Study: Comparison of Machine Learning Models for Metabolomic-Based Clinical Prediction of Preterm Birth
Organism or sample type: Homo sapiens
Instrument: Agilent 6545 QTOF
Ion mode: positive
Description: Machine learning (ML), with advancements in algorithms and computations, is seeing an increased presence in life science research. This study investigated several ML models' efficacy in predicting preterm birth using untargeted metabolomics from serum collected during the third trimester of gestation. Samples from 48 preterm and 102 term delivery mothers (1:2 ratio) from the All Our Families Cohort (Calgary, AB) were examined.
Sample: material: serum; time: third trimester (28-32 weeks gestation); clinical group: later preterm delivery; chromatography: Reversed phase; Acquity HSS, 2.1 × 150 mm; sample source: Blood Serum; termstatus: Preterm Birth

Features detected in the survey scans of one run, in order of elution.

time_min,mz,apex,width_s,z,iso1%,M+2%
6.44,155.038,5.0e2,3,-,-,-
6.45,397.229,1.3e3,9,2,43,-
6.46,293.134,1.7e3,5,-,-,-
6.46,134.096,1.5e3,3,-,-,-
6.46,243.156,2.4e3,4,1,14,-
6.46,433.275,1.4e3,8,-,-,-
6.46,123.044,8.0e2,3,-,-,-
6.46,105.033,7.7e2,4,-,-,-
6.47,195.099,6.7e2,4,-,-,-
6.47,653.369,4.9e2,9,-,-,-
6.47,309.130,1.7e3,4,-,-,-
6.47,341.192,1.2e3,3,-,-,-
6.49,340.208,2.7e3,3,1,19,-
6.49,246.242,1.6e3,4,-,-,-
6.49,419.242,1.2e3,8,2,51,-
6.49,265.104,5.2e2,11,-,-,-
6.50,241.104,6.8e2,3,-,-,-
6.50,251.161,6.2e2,15,-,-,-
6.52,214.143,5.5e2,4,-,-,-
6.53,339.176,1.9e3,4,1,26,-
6.53,477.301,2.4e3,8,1,21,-
6.54,441.254,8.7e2,8,2,54,-
6.54,382.206,4.9e2,8,-,-,-
6.54,219.174,9.9e2,4,-,-,-
6.55,219.097,5.2e2,4,-,-,-
6.55,236.090,4.8e2,3,-,-,-
6.56,157.122,5.4e2,3,-,-,-
6.57,463.268,7.3e2,6,-,-,-
6.57,123.080,5.7e2,26,-,-,-
6.58,521.327,2.8e3,9,1,26,-
6.58,237.145,1.7e3,11,1,20,-
6.58,178.099,1.6e3,4,-,-,-
6.58,235.093,9.3e2,4,-,-,-
6.58,275.124,5.4e2,5,-,-,-
6.58,291.119,5.1e2,8,-,-,-
6.59,121.089,1.6e3,4,-,-,-
6.59,566.357,8.0e2,9,-,-,-
6.59,205.122,7.5e2,4,-,-,-
6.59,216.099,7.1e2,3,-,-,-
6.59,485.281,6.0e2,7,-,-,-
6.60,277.176,6.9e2,3,-,-,-
6.60,122.096,9.3e2,7,-,-,-
6.61,267.120,1.6e3,5,-,-,-
6.61,236.161,5.8e2,4,-,-,-
6.62,565.354,3.4e3,9,-,-,-
6.62,295.150,3.1e3,4,1,17,-
6.62,263.124,1.2e3,7,-,-,-
6.62,233.114,3.3e3,5,1,11,-
6.62,243.158,1.3e3,4,-,-,-
6.62,171.138,9.1e2,3,-,-,-
6.63,261.169,1.4e3,3,-,-,-
6.63,305.133,1.5e3,4,-,-,-
6.63,170.575,1.1e3,3,-,-,-
6.63,287.182,1.1e3,4,-,-,-
6.63,333.129,4.8e2,7,-,-,-
6.64,331.207,1.8e3,7,1,16,-
6.64,610.383,8.6e2,9,-,-,-
6.64,352.172,1.3e3,4,-,-,-
6.64,214.143,8.7e2,4,-,-,-
6.67,269.114,6.9e2,4,-,-,-
6.67,369.142,5.5e2,4,-,-,-
6.68,654.409,6.9e2,10,-,-,-
6.68,247.130,6.5e2,11,-,-,-
6.69,609.380,3.2e3,9,-,-,-
6.69,257.135,7.2e2,4,-,-,-
6.69,241.176,7.0e2,4,-,-,-
6.69,265.104,6.4e2,3,-,-,-
6.69,311.145,7.2e2,10,-,-,-
6.69,231.098,6.3e2,4,-,-,-
6.70,653.406,2.9e3,8,-,-,-
6.70,313.161,2.0e3,5,1,17,-
6.70,285.166,1.0e3,9,-,-,-
6.70,331.150,1.5e3,4,-,-,-
6.70,183.101,6.3e2,15,-,-,-
6.71,328.180,6.7e2,11,-,-,-
6.71,360.211,1.6e3,9,-,-,-
6.71,375.233,1.5e3,8,-,-,-
6.71,223.130,5.2e2,8,-,-,-
6.72,697.432,1.5e3,8,1,33,-
6.73,271.114,1.9e3,5,-,-,-
6.74,360.713,5.6e2,9,-,-,-
6.74,382.725,7.6e2,10,-,-,-
6.74,325.161,5.2e2,24,-,-,-
6.75,301.161,7.1e2,7,-,-,-
6.75,207.098,5.3e2,5,-,-,-
6.77,382.224,2.0e3,9,-,-,-
6.77,406.218,1.6e3,9,1,24,-
6.77,128.951,1.2e3,93,-,-,-
6.77,269.171,8.7e2,3,-,-,-
6.78,237.145,1.9e3,5,1,20,-
6.78,261.108,1.1e3,4,-,-,-
6.78,227.125,9.4e2,4,-,-,-
6.78,419.259,9.1e2,6,-,-,-
6.78,741.458,8.6e2,8,-,-,-
6.79,404.237,1.9e3,10,2,40,-
6.79,158.153,5.3e2,6,-,-,-
6.79,323.182,5.4e2,7,-,-,-
6.80,334.236,1.0e3,3,-,-,-
6.80,579.333,4.8e2,11,-,-,-
6.80,329.192,1.1e3,7,-,-,-
6.81,112.059,7.0e2,4,-,-,-
6.81,426.751,6.9e2,10,2,41,-
6.83,785.484,4.8e2,9,-,-,-
6.83,249.145,1.8e3,4,1,23,-
6.83,126.548,1.3e3,4,-,-,-
6.83,277.104,1.1e3,3,-,-,-
6.84,217.080,1.1e3,3,-,-,-
6.84,211.596,1.0e3,5,-,-,-
6.84,155.106,7.8e2,5,-,-,-
6.84,210.146,6.1e2,4,-,-,-
6.84,425.212,5.9e2,4,-,-,-
6.84,426.250,1.7e3,9,-,-,-
6.84,448.764,7.1e2,8,-,-,-
6.84,345.187,6.7e2,6,-,-,-
6.84,91.007,5.4e2,64,-,-,-
6.85,292.189,1.4e3,6,1,24,-
6.85,164.077,6.7e2,3,-,-,-
6.85,463.285,6.7e2,7,-,-,-
6.85,585.269,5.9e2,3,-,-,-
6.85,177.088,5.2e2,5,-,-,-
6.85,289.200,4.8e2,2,-,-,-
6.86,271.189,6.9e2,4,-,-,-
6.86,247.153,4.9e2,3,-,-,-
6.86,448.263,1.5e3,8,1,20,-
6.86,219.174,1.1e3,3,-,-,-
6.87,205.120,6.9e2,7,-,-,-
6.87,277.140,1.4e3,6,-,-,-
6.87,470.275,1.1e3,9,2,58,-
6.87,315.176,4.7e2,4,-,-,-
6.88,492.790,4.9e2,10,-,-,-
6.89,269.171,9.0e2,4,-,-,-
6.89,389.213,9.2e2,8,-,-,-
6.89,369.141,5.3e2,4,-,-,-
6.90,264.157,1.3e3,4,-,-,-
6.90,337.124,9.4e2,4,-,-,-
6.90,263.161,1.4e3,4,-,-,-
6.90,492.289,9.4e2,9,-,-,-
6.90,373.218,7.3e2,7,-,-,-
6.90,176.104,6.6e2,8,-,-,-
6.91,262.141,5.6e2,4,-,-,-
6.91,301.197,1.0e3,7,-,-,-
6.92,195.137,9.0e2,6,-,-,-
6.92,473.234,7.9e2,4,-,-,-
6.92,514.301,6.6e2,9,2,62,-
6.92,271.151,1.4e3,4,-,-,-
6.92,142.056,1.4e3,4,-,-,-
6.92,162.068,6.6e2,3,-,-,-
6.92,355.171,6.5e2,4,-,-,-
6.92,230.174,5.6e2,7,-,-,-
6.92,202.120,5.1e2,4,-,-,-
6.93,443.194,2.6e3,2,1,23,-
6.93,157.123,2.4e3,3,-,-,-
6.93,282.100,1.5e3,4,-,-,-
6.93,153.091,1.2e3,4,-,-,-
6.93,287.080,1.2e3,4,-,-,-
6.93,112.036,1.1e3,4,-,-,-
6.93,298.073,7.8e2,4,-,-,-
6.93,471.192,6.8e2,3,-,-,-
6.93,323.146,6.0e2,14,-,-,-
6.93,167.065,5.4e2,5,-,-,-
6.93,215.164,4.7e2,3,-,-,-
6.94,125.096,2.7e3,3,1,13,-
6.94,132.549,2.4e3,5,-,-,-
6.94,203.127,1.6e3,3,-,-,-
6.94,302.043,1.2e3,4,-,-,-
6.94,107.086,1.2e3,4,-,-,-
6.94,310.087,6.1e2,3,-,-,-
6.94,309.060,5.8e2,4,-,-,-
6.94,91.054,4.8e2,5,-,-,-
6.94,465.175,6.4e2,3,-,-,-
6.94,288.154,5.6e2,3,-,-,-
6.94,411.226,5.4e2,10,-,-,-
6.94,304.069,4.8e2,3,-,-,-
6.95,209.117,2.7e3,3,-,-,-
6.95,135.080,1.6e3,4,-,-,-
6.95,439.192,9.2e2,4,-,-,-
6.95,198.185,7.6e2,3,-,-,-
6.95,326.051,6.8e2,5,-,-,-
6.95,332.068,5.2e2,4,-,-,-
6.95,241.119,1.0e3,3,-,-,-
6.95,223.094,8.4e2,5,-,-,-
6.96,433.239,6.7e2,9,-,-,-
6.97,423.197,2.0e3,4,1,25,-
6.97,158.153,8.5e2,4,-,-,-
6.97,163.038,1.5e3,4,-,-,-
6.97,217.046,1.2e3,4,-,-,-
6.97,283.114,5.9e2,5,-,-,-
6.97,536.315,4.8e2,8,-,-,-
6.98,355.207,7.4e2,4,-,-,-
6.99,193.120,3.1e3,7,-,-,-
6.99,279.038,2.1e3,4,-,-,-
6.99,251.161,1.9e3,13,-,-,-
6.99,137.522,5.0e2,3,-,-,-
7.00,477.265,4.7e2,7,-,-,-
7.00,337.161,2.0e3,8,-,-,-
7.01,265.104,2.8e3,4,1,12,-
7.01,367.134,4.8e2,3,-,-,-
7.01,160.956,5.2e2,84,-,-,-
7.03,237.109,1.4e3,4,-,-,-
7.03,295.114,1.4e3,4,-,-,-
7.03,96.960,5.6e2,27,-,-,-
7.04,169.086,6.3e2,12,-,-,-
7.04,173.165,5.1e2,4,-,-,-
7.05,186.148,2.6e3,4,-,-,-
7.05,483.254,9.1e2,4,-,-,-
7.05,107.967,8.1e2,67,-,-,-
7.06,233.114,1.1e3,9,-,-,-
7.06,265.140,1.1e3,27,-,-,-
7.06,337.197,5.5e2,3,-,-,-
7.07,535.343,1.0e3,11,1,31,-
7.07,236.161,2.8e3,8,1,15,-
7.08,292.151,2.2e3,3,-,-,-
7.08,235.027,6.9e2,4,-,-,-
7.08,189.022,1.0e3,4,-,-,-
7.08,230.048,9.8e2,4,-,-,-
7.08,421.181,9.1e2,4,-,-,-
7.08,151.075,6.5e2,4,-,-,-
7.08,447.291,5.9e2,7,-,-,-
7.08,119.086,5.9e2,5,-,-,-
7.08,491.317,5.6e2,9,-,-,-
7.08,291.119,4.7e2,4,-,-,-
7.09,331.150,2.7e3,3,1,17,-
7.09,223.130,2.0e3,3,-,-,-
7.09,221.114,1.9e3,4,-,-,-
7.09,133.064,9.3e2,3,-,-,-
7.09,291.018,5.2e2,4,-,-,-
7.09,236.065,4.9e2,4,-,-,-
7.09,276.053,4.8e2,3,-,-,-
7.10,279.156,2.3e3,4,-,-,-
7.10,186.956,8.3e2,66,-,-,-
7.10,191.164,5.2e2,3,-,-,-
7.10,579.369,1.5e3,9,1,30,-
7.11,315.177,2.4e3,4,1,19,-
7.11,274.237,1.9e3,4,-,-,-
7.11,623.395,1.8e3,9,1,27,-
7.11,253.104,1.6e3,4,-,-,-
7.11,142.976,1.0e3,15,-,-,-
7.12,667.422,1.8e3,10,1,33,-
7.12,285.130,1.8e3,5,-,-,-
7.12,211.093,5.4e2,5,-,-,-
7.12,711.447,1.5e3,9,1,31,-
7.12,585.268,5.8e2,3,-,-,-
7.13,91.504,1.0e3,37,-,-,-
7.13,407.202,7.2e2,5,-,-,-
7.13,367.218,1.6e3,9,2,37,-
7.13,327.176,8.1e2,4,-,-,-
7.14,389.232,2.2e3,7,2,37,-
7.15,755.474,9.8e2,9,1,37,-
7.16,309.129,8.7e2,4,-,-,-
7.16,422.266,5.1e2,8,-,-,-
7.16,411.244,2.0e3,9,2,43,-
7.16,292.187,6.1e2,3,-,-,-
7.16,117.069,5.6e2,4,-,-,-
7.16,306.942,4.8e2,3,-,-,-
7.17,433.258,2.0e3,10,-,-,-
7.17,205.119,7.0e2,5,-,-,-
7.17,145.065,8.8e2,3,-,-,-
7.17,477.785,7.5e2,10,-,-,-
7.17,279.119,5.8e2,10,-,-,-
7.17,142.041,5.6e2,5,-,-,-
7.18,209.114,3.2e3,4,1,13,-
7.18,286.957,1.0e3,3,-,-,-
7.18,537.301,6.2e2,3,-,-,-
7.18,169.594,5.5e2,4,-,-,-
7.18,227.059,2.9e3,3,1,10,-
7.18,455.271,2.0e3,8,2,42,-
7.18,284.960,8.5e2,4,-,-,-
7.18,203.093,5.5e2,3,-,-,-
7.18,295.069,5.3e2,3,-,-,-
7.19,359.136,2.2e3,4,1,19,-
7.19,320.182,2.1e3,4,-,-,-
7.19,382.143,2.0e3,6,1,22,-
7.19,239.163,1.5e3,4,-,-,-
7.19,125.096,1.1e3,4,-,-,-
7.19,376.127,9.3e2,4,-,-,-
7.19,369.122,7.0e2,3,-,-,-
7.19,404.125,6.5e2,4,-,-,-
7.19,615.307,6.1e2,2,-,-,-
7.19,295.156,5.9e2,2,-,-,-
7.19,221.153,5.9e2,4,-,-,-
7.20,301.197,2.3e3,4,1,17,-
7.20,171.102,1.4e3,4,-,-,-
7.20,381.187,1.4e3,4,1,24,-
7.20,158.153,1.3e3,4,-,-,-
7.20,328.095,1.2e3,4,-,-,-
7.20,433.759,1.1e3,7,-,-,-
7.20,329.102,1.1e3,4,-,-,-
7.20,185.569,8.2e2,3,-,-,-
7.20,499.798,7.2e2,9,-,-,-
7.20,292.211,6.4e2,3,-,-,-
7.20,609.290,5.9e2,3,-,-,-
7.20,799.500,5.9e2,11,-,-,-
7.20,398.108,8.3e2,3,-,-,-
7.20,393.187,6.2e2,4,-,-,-
7.20,444.279,4.7e2,8,-,-,-
7.21,373.218,1.2e3,6,-,-,-
7.21,477.284,1.6e3,8,1,24,-
7.21,499.296,1.4e3,9,-,-,-
7.21,535.286,5.4e2,5,-,-,-
7.22,521.310,1.0e3,10,2,56,-
7.22,277.119,1.9e3,3,2,34,-
7.22,553.229,1.0e3,3,1,31,-
7.23,260.080,1.3e3,2,-,-,-
7.23,130.533,8.5e2,3,-,-,-
7.23,279.053,6.5e2,4,-,-,-
7.23,320.080,6.3e2,3,-,-,-
7.23,118.035,6.1e2,3,-,-,-
7.23,252.635,5.7e2,3,-,-,-
7.23,235.064,5.4e2,3,-,-,-
7.23,138.549,2.7e3,3,-,-,-
7.23,466.314,1.6e3,3,1,28,-
7.23,488.297,1.6e3,4,1,26,-
7.23,325.058,9.1e2,3,-,-,-
7.23,353.192,7.8e2,6,-,-,-
7.23,543.322,7.7e2,7,2,56,-
7.23,525.168,4.9e2,2,-,-,-
7.24,160.544,3.4e3,3,2,17,-
7.24,391.207,1.1e3,4,1,29,-
7.24,241.107,1.1e3,3,-,-,-
7.24,559.247,1.0e3,4,-,-,-
7.24,313.160,8.9e2,4,-,-,-
7.24,217.119,7.4e2,5,-,-,-
7.24,225.108,6.5e2,5,-,-,-
7.24,285.070,3.2e3,4,-,-,-
7.25,369.155,9.5e2,2,-,-,-
7.25,386.194,5.6e2,3,-,-,-
7.26,309.166,3.0e3,4,1,17,-
7.26,497.204,1.7e3,3,1,19,-
7.26,531.281,6.2e2,3,-,-,-
7.26,512.168,5.0e2,3,-,-,-
7.26,329.169,4.8e2,6,-,-,-
7.26,358.181,3.0e3,3,2,34,-
7.26,266.145,2.6e3,4,2,33,-
7.26,345.223,2.5e3,10,-,-,-
7.26,490.220,8.9e2,3,-,-,-
7.26,375.219,6.9e2,3,-,-,-
7.26,175.080,6.6e2,6,-,-,-
7.26,253.104,5.1e2,5,-,-,-
7.26,286.073,4.8e2,3,-,-,-
7.27,127.112,2.8e3,4,1,13,-
7.27,172.028,1.6e3,4,-,-,-
7.27,170.083,1.5e3,5,-,-,-
7.27,313.096,1.4e3,5,-,-,-
7.27,230.143,6.9e2,3,-,-,-
7.27,291.155,6.8e2,23,-,-,-
7.27,565.343,6.0e2,17,-,-,-
7.27,320.100,3.2e3,4,1,13,-
7.27,150.072,1.3e3,5,-,-,-
7.27,521.261,1.2e3,3,1,29,-
7.27,188.000,1.1e3,5,-,-,-
7.27,327.140,1.1e3,6,-,-,-
7.27,109.101,8.1e2,5,-,-,-
7.27,246.118,6.8e2,3,-,-,-
7.27,538.251,6.4e2,3,-,-,-
7.27,318.075,6.0e2,3,-,-,-
7.27,190.001,5.6e2,4,-,-,-
7.27,371.098,4.9e2,5,-,-,-
7.27,145.122,4.9e2,4,-,-,-
7.27,283.151,4.8e2,7,-,-,-
7.28,57.070,1.1e3,4,-,-,-
7.28,255.115,6.2e2,4,-,-,-
7.28,208.169,8.9e2,4,-,-,-
7.28,304.114,8.0e2,5,-,-,-
7.28,191.104,5.1e2,4,-,-,-
7.29,418.234,6.1e2,7,-,-,-
7.31,389.249,3.1e3,11,-,-,-
7.31,386.252,9.1e2,3,-,-,-
7.31,295.070,6.7e2,3,-,-,-
7.31,325.161,4.9e2,18,-,-,-
7.31,265.176,1.8e3,8,-,-,-
7.31,440.247,5.9e2,8,-,-,-
7.32,433.275,2.1e3,10,1,21,-
7.32,247.130,1.9e3,4,1,16,-
7.32,410.288,7.2e2,4,-,-,-
7.33,346.225,4.7e2,8,-,-,-
7.35,329.194,9.1e2,4,-,-,-
7.36,105.033,7.4e2,4,-,-,-
7.36,118.122,4.8e2,59,-,-,-
7.36,193.120,1.2e3,6,-,-,-
7.36,206.088,1.1e3,3,-,-,-
7.36,159.554,1.0e3,4,-,-,-
7.36,499.232,8.4e2,2,-,-,-
7.36,337.198,5.7e2,7,-,-,-
7.37,239.127,2.6e3,4,-,-,-
7.37,323.079,7.4e2,4,-,-,-
7.37,163.075,2.5e3,4,1,13,-
7.37,521.325,9.8e2,5,-,-,-
7.37,353.190,5.9e2,13,-,-,-
7.38,90.507,2.5e3,59,-,-,-
7.38,390.249,1.7e3,4,-,-,-
7.38,391.207,1.4e3,4,1,24,-
7.38,355.143,1.0e3,2,-,-,-
7.38,210.080,9.8e2,3,-,-,-
7.38,169.053,9.5e2,3,-,-,-
7.38,199.180,7.5e2,3,-,-,-
7.38,355.210,1.8e3,4,-,-,-
7.38,311.182,1.8e3,5,1,20,-
7.38,101.950,1.5e3,7,-,-,-
7.38,271.050,1.3e3,3,-,-,-
7.38,243.054,1.2e3,3,-,-,-
